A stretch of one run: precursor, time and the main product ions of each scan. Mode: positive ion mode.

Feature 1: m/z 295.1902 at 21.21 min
LARGE: 221.0699; 239.1041. MEDIUM: 203.0474. SMALL: 249.1442; 193.1108; 175.1317; 161.1161; 139.1815; 195.1520; 267.1411; 259.1489; 179.1133.

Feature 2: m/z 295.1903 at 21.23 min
LARGE: 221.0394; 239.1124. MEDIUM: 203.1264; 249.1614. SMALL: 193.1231; 139.1270; 175.1108; 161.0589; 195.1801; 85.0610; 267.1335; 179.0703; 259.1765.

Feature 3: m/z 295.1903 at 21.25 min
LARGE: 221.0510; 239.1041. MEDIUM: 203.0738; 249.1028. SMALL: 193.1120; 175.1339; 139.1091; 161.1345; 259.1712; 195.2103; 267.2583; 85.1017.

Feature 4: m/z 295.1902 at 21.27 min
LARGE: 221.0493; 239.1183. MEDIUM: 203.0443; 249.1207. SMALL: 175.1203; 193.1262; 139.0670; 195.1537; 161.0123; 267.0883; 179.0398; 85.0829.

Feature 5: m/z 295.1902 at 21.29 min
LARGE: 221.0371; 239.0654. MEDIUM: 203.0304; 249.0932. SMALL: 193.1052; 175.0738; 161.0193; 139.1316; 259.1457; 267.1934; 179.0753; 195.0637; 225.0520; 137.1276.

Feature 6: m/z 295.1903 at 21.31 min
LARGE: 221.1134; 239.1030. MEDIUM: 203.0875; 249.1149. SMALL: 193.0955; 175.0979; 161.1414; 85.0748; 267.1152; 195.0943; 179.0466; 259.2336; 253.8187.

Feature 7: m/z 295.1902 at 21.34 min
LARGE: 221.1066; 239.0848. MEDIUM: 203.1087. SMALL: 249.1718; 193.0668; 139.1237; 195.0968; 161.1255; 179.1022; 175.1053; 267.1376; 259.1129.

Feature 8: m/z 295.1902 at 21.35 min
LARGE: 221.0628; 239.0582. MEDIUM: 203.0444; 249.1321. SMALL: 193.1375; 139.0981; 161.0113; 175.1077; 259.1397; 267.0500; 195.1358; 179.0560; 253.9367.

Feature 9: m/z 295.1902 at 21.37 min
LARGE: 221.0541; 239.1153. MEDIUM: 203.1006; 249.0896. SMALL: 139.1193; 193.0977; 161.0314; 175.1040; 195.1671; 267.1375; 85.0627; 179.1077.

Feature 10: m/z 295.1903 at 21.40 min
LARGE: 221.0429; 239.0679. MEDIUM: 203.0082. SMALL: 249.0956; 139.1393; 161.1043; 195.1387; 193.2147; 253.8792; 175.1386; 259.2235; 267.1013; 85.0999; 179.1124.

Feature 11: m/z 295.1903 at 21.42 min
LARGE: 221.0499; 239.1247. MEDIUM: 203.1117. SMALL: 249.1093; 193.1313; 139.1268; 175.1300; 267.1078; 195.1227; 179.2002; 259.2380; 161.0191.

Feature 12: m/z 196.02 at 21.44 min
LARGE: 154.9227; 153.9189. MEDIUM: 167.0334. SMALL: 149.1256.

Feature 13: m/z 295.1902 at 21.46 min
LARGE: 221.0591; 239.1112. MEDIUM: 249.1339; 203.0973. SMALL: 139.1136; 161.1501; 195.1838; 253.9257; 267.1037; 179.0998; 259.0841.

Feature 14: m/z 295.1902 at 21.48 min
LARGE: 221.0365; 239.0838. MEDIUM: 203.1048; 249.1061. SMALL: 193.1191; 139.0830; 175.0160; 161.0491; 225.0503; 195.1413; 259.2321; 267.2074; 85.0782; 237.1474.

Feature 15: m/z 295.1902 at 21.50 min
LARGE: 221.1282; 239.0593. MEDIUM: 203.1479; 249.1478. SMALL: 193.1353; 175.1136; 267.1381; 161.2074; 139.1407; 179.1804; 253.7908; 195.1812; 259.1513; 85.0330.

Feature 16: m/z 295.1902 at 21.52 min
LARGE: 221.0795; 239.0616. MEDIUM: 249.1365; 203.0831. SMALL: 193.1070; 161.1004; 139.1511; 195.1442; 175.0724; 179.0739; 137.1548; 85.1083; 267.1619; 259.1514; 253.9318.

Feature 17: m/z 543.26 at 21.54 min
LARGE: 303.0780; 509.1990. MEDIUM: 510.2756; 427.1815; 304.1097; 402.1596; 444.0696; 362.0856. SMALL: 320.9808; 301.1285; 428.2650.

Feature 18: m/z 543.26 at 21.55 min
LARGE: 303.1043; 509.1678. MEDIUM: 510.1967; 304.1053; 427.1309; 444.0625; 402.1342. SMALL: 362.0518; 320.8584; 301.0590; 428.2203; 475.2756.

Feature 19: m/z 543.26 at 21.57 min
LARGE: 303.0423; 509.2184. MEDIUM: 510.2063; 427.0981; 304.1457; 444.0268; 362.0190. SMALL: 320.9863; 402.1205; 300.9207; 475.2252; 496.9399; 428.2078.

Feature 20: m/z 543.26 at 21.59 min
LARGE: 303.0524; 509.1970. MEDIUM: 510.1675; 443.9958; 304.1044; 427.2262; 402.1926. SMALL: 362.0005; 301.0177; 321.0719; 363.0577; 445.0673; 428.2335.

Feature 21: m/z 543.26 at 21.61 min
LARGE: 303.0837; 509.1634. MEDIUM: 510.3122; 304.0237; 427.1020; 362.0684; 444.1228; 402.2336. SMALL: 320.9080; 301.0307; 509.6909; 475.2010; 444.9528.

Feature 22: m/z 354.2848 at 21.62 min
LARGE: 103.0714; 174.8906; 237.0703. MEDIUM: 181.0620; 312.9422. SMALL: 238.0453; 279.9834; 279.2165; 295.2022; 313.9056; 223.1995; 317.1115; 173.8975; 308.9088; 311.9710; 319.0096; 182.2039.

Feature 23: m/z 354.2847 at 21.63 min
LARGE: 103.1132; 174.8888; 236.9883; 181.1039. MEDIUM: 312.8631; 238.1442; 279.0236. SMALL: 223.0695; 313.6646; 249.1008; 317.1670; 312.0304; 173.9847; 182.0003.

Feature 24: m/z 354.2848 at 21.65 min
LARGE: 103.1216; 174.9831; 237.0051; 181.0337. MEDIUM: 312.8902; 279.0445; 238.2020; 313.8545. SMALL: 223.0720; 311.8679; 319.1180; 249.2213; 309.1555; 317.2866; 182.0652; 295.1844; 307.0305; 280.1155; 167.0679; 318.0935; 310.9894; 293.2569.

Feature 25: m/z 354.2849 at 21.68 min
LARGE: 237.0953; 174.9647; 103.0770; 181.0701; 312.9879. MEDIUM: 238.0727; 279.0016; 298.0787; 313.9398; 317.0959. SMALL: 182.0214; 319.0631; 295.1153; 311.9044; 223.0327; 318.0799; 249.1900; 261.1211; 280.0198; 273.2636; 283.0476; 167.2104.

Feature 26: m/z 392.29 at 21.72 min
LARGE: 149.0363. MEDIUM: 166.9552; 278.9019. SMALL: 150.0702; 279.9988.

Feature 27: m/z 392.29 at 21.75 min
LARGE: 149.0240. MEDIUM: 167.0076; 278.9250. SMALL: 149.9701.

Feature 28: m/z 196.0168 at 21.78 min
LARGE: 154.9022; 153.9858. SMALL: 167.0819; 135.1070; 153.1393.

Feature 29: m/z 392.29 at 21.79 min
LARGE: 149.0377. MEDIUM: 166.9788; 278.9149. SMALL: 149.9651; 279.8981.

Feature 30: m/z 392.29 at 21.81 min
LARGE: 149.0361. MEDIUM: 166.9452; 278.9293. SMALL: 150.0595.

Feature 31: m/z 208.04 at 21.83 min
LARGE: 166.9756; 166.0303; 127.1238; 161.0134. MEDIUM: 150.9988; 165.1526. SMALL: 181.0360; 171.1942; 123.1240; 163.0229; 121.0923; 138.9101; 180.0154; 136.9293; 119.1328.

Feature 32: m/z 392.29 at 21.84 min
LARGE: 149.0164. MEDIUM: 166.9418; 278.8631. SMALL: 150.0527.

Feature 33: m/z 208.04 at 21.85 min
LARGE: 166.8848; 127.1707; 165.9636. MEDIUM: 161.0988; 151.0869; 147.1022; 179.9792; 133.1404. SMALL: 165.0818; 100.0591; 89.1186; 163.1490; 121.0701; 145.9205; 168.0057; 83.0444.

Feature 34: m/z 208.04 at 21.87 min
LARGE: 166.0486; 166.9690; 127.1409. MEDIUM: 161.0866; 180.0980; 147.0589; 151.1687. SMALL: 145.0840; 165.0777; 149.1854; 148.1393; 163.0295; 121.1385; 123.0572; 135.1406; 132.8563; 152.0105; 156.8533; 178.1026; 150.1875.

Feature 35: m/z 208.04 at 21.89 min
LARGE: 166.8844; 166.0373; 127.1075; 161.1315. MEDIUM: 180.0499; 164.9958; 147.1641; 151.1033. SMALL: 145.0938; 181.1196; 133.1205; 167.9387; 163.0706; 179.1042; 123.0476; 175.2244; 170.9769; 139.0959; 131.0911; 143.0983; 157.8858; 156.0897.

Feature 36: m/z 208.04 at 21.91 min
LARGE: 166.8592; 166.0183; 127.1525; 161.1495. MEDIUM: 179.9310; 147.1583; 165.0825; 163.0548; 151.0386. SMALL: 133.1281; 161.9601; 123.0314; 179.2182; 145.0384; 171.1448; 152.1890; 158.1164; 177.1449; 174.0790; 168.1947; 121.0434; 137.0944.

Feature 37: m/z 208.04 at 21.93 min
LARGE: 166.9947; 166.0639; 127.0930; 161.1619. MEDIUM: 180.0009; 147.0520; 145.1652; 179.0334. SMALL: 162.9020; 175.1493; 162.0385; 131.1002; 172.1672; 170.9165; 149.1574.

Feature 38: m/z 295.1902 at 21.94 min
LARGE: 221.0569; 239.1197. MEDIUM: 249.1241; 203.0700; 193.0681. SMALL: 226.8780; 267.1679; 161.0611; 139.1186; 259.1076; 253.8602; 253.1398; 85.0645; 195.2490; 175.1319; 254.7529; 179.0053; 217.1369.

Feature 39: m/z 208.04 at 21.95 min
LARGE: 166.0510; 166.9316; 127.1077; 147.1116; 161.0305. MEDIUM: 178.9446; 165.0009; 180.0733. SMALL: 151.0900; 145.1863; 183.1317; 171.1775; 138.9805; 89.1197; 155.8400; 150.1119; 119.0462; 181.0597.

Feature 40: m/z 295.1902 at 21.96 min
LARGE: 221.0511; 239.0586. MEDIUM: 203.0981; 249.1454. SMALL: 193.0641; 253.8954; 139.1808; 161.0778; 259.3018; 252.9323; 175.1358; 195.1832; 267.2025; 226.9370; 222.2387; 213.2336; 179.0809.

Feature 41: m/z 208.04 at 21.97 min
LARGE: 167.0210; 127.0998; 166.0686; 161.0773. MEDIUM: 147.0540; 179.9478; 151.1018; 179.1790; 145.1740. SMALL: 181.1203; 168.1816; 133.1536; 138.0210; 162.1729; 163.0838; 176.0974; 131.0837; 174.1981; 118.9907; 100.0137; 89.0967; 101.0119.

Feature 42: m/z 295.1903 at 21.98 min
LARGE: 221.0870; 239.1137. MEDIUM: 203.1286; 249.1235. SMALL: 175.1597; 259.0766; 193.0600; 209.2058; 253.8515; 226.8875; 161.1317; 267.2385; 195.1543; 231.0965; 179.1168; 225.0663.

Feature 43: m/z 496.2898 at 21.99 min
LARGE: 460.7502; 414.9442; 432.8434. MEDIUM: 371.1030; 387.0901. SMALL: 404.9530; 358.9246; 414.1109; 348.7608.

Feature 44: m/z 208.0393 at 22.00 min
LARGE: 166.9407; 165.9838; 127.1446. MEDIUM: 161.0960; 147.1427; 165.0625. SMALL: 151.0254; 133.1061; 163.0909; 149.0908; 163.8533; 161.9683; 179.1931; 180.0713; 111.1067; 145.1830; 181.2089; 137.0404; 125.1220; 152.9774; 121.0737; 131.0584.

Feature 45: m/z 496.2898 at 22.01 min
LARGE: 460.7263; 414.9845; 432.8661. MEDIUM: 371.1732; 404.8601; 387.0249. SMALL: 432.1870; 358.9563; 348.8786; 376.8735.

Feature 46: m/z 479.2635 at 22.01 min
LARGE: 415.0684; 432.9708; 437.8625; 359.1751; 371.0840; 414.1649; 423.0406; 293.0081; 387.2652. MEDIUM: 421.3730; 405.0721; 396.4447; 443.2147; 335.0821; 307.0687; 444.0389; 348.6634; 432.0879; 377.0897; 330.9786; 448.2240; 349.1782.

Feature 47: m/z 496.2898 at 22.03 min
LARGE: 460.9032; 414.9559; 432.8381; 460.3813. MEDIUM: 387.0852; 404.8229; 371.0597. SMALL: 359.0825; 376.8422; 348.9173; 302.9225; 422.8186.

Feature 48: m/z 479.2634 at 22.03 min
LARGE: 414.9816; 432.7611; 421.2438; 438.3977. MEDIUM: 292.9715; 370.9393; 359.1059; 420.7391; 341.1210; 225.1129; 397.2371; 397.8668; 431.9864; 348.7685; 396.3505; 434.8546; 450.1218; 279.8224; 387.2770; 439.1468; 423.2775; 393.0594.

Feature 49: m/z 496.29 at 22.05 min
LARGE: 460.9121; 415.0092; 432.8213; 460.3578. MEDIUM: 387.0523; 371.1478; 404.8515; 359.0128; 414.2495. SMALL: 376.7762; 348.9243; 422.8278; 303.0218.

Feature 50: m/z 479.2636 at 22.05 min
LARGE: 415.0975; 432.7991; 404.7543; 421.2054; 396.8635; 359.1012; 348.8959. MEDIUM: 365.0859; 387.0157; 293.1064; 352.0240; 431.2014; 414.3556; 376.9779; 423.0394; 444.2851; 433.5088; 451.7801; 371.3643; 443.1484; 373.1486; 379.0665.

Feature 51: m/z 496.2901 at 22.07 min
LARGE: 460.7866; 432.8156; 415.0971. MEDIUM: 387.0663; 371.2034; 404.8780. SMALL: 460.0845; 359.0528; 376.8588; 422.7519; 348.8652.

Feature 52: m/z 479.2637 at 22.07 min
LARGE: 415.1076; 293.1060; 433.1831; 396.4069; 359.3137; 371.2443; 404.9315; 421.1305; 386.8842; 414.5049; 442.7723. MEDIUM: 431.4251; 443.3464; 294.8874; 403.1218; 437.8723; 420.2682; 397.2823; 303.0333; 451.0782; 358.7558; 344.2807.

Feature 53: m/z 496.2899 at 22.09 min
LARGE: 460.7849; 414.9878; 432.7701. MEDIUM: 387.0818; 371.1718; 404.7872. SMALL: 359.0576; 376.7935; 348.8486.

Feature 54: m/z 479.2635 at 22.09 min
LARGE: 432.9070; 414.7251; 415.2569; 359.0834; 371.1602; 437.9533; 386.3128; 397.1875. MEDIUM: 396.2661; 420.2654; 437.3315; 435.1009; 293.1010; 410.8723; 448.5510; 404.6945; 387.1487; 311.1966; 443.1495; 438.6747; 349.0153; 434.0685.

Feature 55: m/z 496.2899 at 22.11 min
LARGE: 460.8369; 414.9474; 432.8302. MEDIUM: 371.1438; 387.0576; 404.8602. SMALL: 358.9649; 376.8401; 422.7423; 348.9508.

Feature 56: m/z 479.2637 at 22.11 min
LARGE: 433.0761; 293.0687; 415.1489; 437.7907; 386.9232. MEDIUM: 395.9932; 268.2529; 411.2318; 420.9849; 443.2592; 432.3464; 375.9564; 213.1575; 251.1935; 359.3014; 371.2238; 437.0000; 434.0811; 444.0551; 435.8795. SMALL: 447.2070; 388.4102.

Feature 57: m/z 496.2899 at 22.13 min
LARGE: 460.8059; 415.0154; 432.9089. MEDIUM: 404.8214; 371.0860. SMALL: 387.2270; 432.2747; 358.9979; 414.0314; 376.6743; 349.0818.

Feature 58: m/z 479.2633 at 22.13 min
LARGE: 437.8985; 292.9857; 433.2707; 404.9793; 371.4037; 348.6505; 396.3814; 414.6620; 437.1761; 434.2675; 438.8610. MEDIUM: 423.0775; 237.7879; 443.1913; 435.9986; 410.7140; 216.9264; 292.0808; 442.2100; 200.2295; 387.2540; 444.1351.

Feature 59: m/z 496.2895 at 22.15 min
LARGE: 460.7950; 414.9748; 432.7889. MEDIUM: 371.0916; 387.1270. SMALL: 359.1089; 404.7835; 348.9066; 459.9063; 461.3703; 423.0283; 413.9733; 454.9560.

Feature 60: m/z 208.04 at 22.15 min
LARGE: 166.8788; 127.1560; 165.9402; 161.0078. MEDIUM: 133.0619; 151.1222; 165.1136; 149.1846. SMALL: 156.0869; 163.1555; 162.1605; 179.0423; 125.0882; 167.8868; 105.1230; 145.0234.

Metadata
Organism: Thalassiosira pseudonana
MS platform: Thermo Scientific LTQ FT Ultra
Run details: extract: 90:10 water:acetonitrile; method: reverse phase LC, LTQ FT Ultra, ESI positive
Data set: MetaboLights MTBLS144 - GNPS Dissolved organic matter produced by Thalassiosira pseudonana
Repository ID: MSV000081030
